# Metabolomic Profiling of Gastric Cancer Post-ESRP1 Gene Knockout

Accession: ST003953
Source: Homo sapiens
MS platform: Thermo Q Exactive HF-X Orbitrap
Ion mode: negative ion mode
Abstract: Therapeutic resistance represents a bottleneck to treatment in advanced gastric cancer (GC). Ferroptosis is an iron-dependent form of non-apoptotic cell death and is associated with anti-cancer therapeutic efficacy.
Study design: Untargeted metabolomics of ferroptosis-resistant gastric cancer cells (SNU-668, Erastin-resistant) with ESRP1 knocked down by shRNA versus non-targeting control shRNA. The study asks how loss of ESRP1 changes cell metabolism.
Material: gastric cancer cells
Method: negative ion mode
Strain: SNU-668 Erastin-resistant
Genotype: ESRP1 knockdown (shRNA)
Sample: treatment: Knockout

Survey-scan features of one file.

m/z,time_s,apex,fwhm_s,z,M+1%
76.1333,356,3.2e5,4,-,-
385.1685,356,3.0e5,8,-,-
707.1752,357,1.4e6,5,1,42
369.2279,357,9.6e5,7,1,21
183.9265,357,4.2e5,15,-,-
165.1276,357,4.0e5,2,-,-
723.1555,357,2.9e5,3,-,-
316.7905,357,2.9e5,10,-,-
204.7909,357,8.7e5,20,-,-
428.9844,357,6.3e5,2,-,-
208.7860,357,5.8e5,18,-,-
371.2433,357,5.6e5,5,-,-
183.1384,357,5.6e5,2,-,-
127.1118,357,3.8e5,2,-,-
447.9714,357,3.5e5,2,-,-
184.8791,357,3.1e5,10,-,-
641.2102,357,2.9e5,3,-,-
177.0913,358,3.5e6,2,-,-
121.0284,358,2.8e6,3,-,-
325.0332,358,2.7e6,2,1,24
329.2331,358,2.7e6,4,1,25
289.0692,358,2.1e6,2,-,-
342.0232,358,2.0e6,2,-,-
385.9170,358,1.6e6,2,-,-
393.0203,358,1.2e6,2,1,21
318.9987,358,9.7e5,2,-,-
325.1477,358,9.1e5,6,-,-
344.0202,358,8.4e5,2,-,-
456.0034,358,8.3e5,3,-,-
209.9580,358,7.6e5,7,-,-
295.0142,358,7.6e5,2,-,-
335.0621,358,7.5e5,2,-,-
134.0364,358,7.3e5,2,-,-
430.9814,358,6.4e5,2,-,-
341.1424,358,5.8e5,6,-,-
395.2432,358,5.4e5,5,-,-
458.0006,358,5.1e5,3,-,-
128.8771,358,4.3e5,10,-,-
439.0130,358,4.2e5,2,-,-
188.0346,358,3.8e5,2,-,-
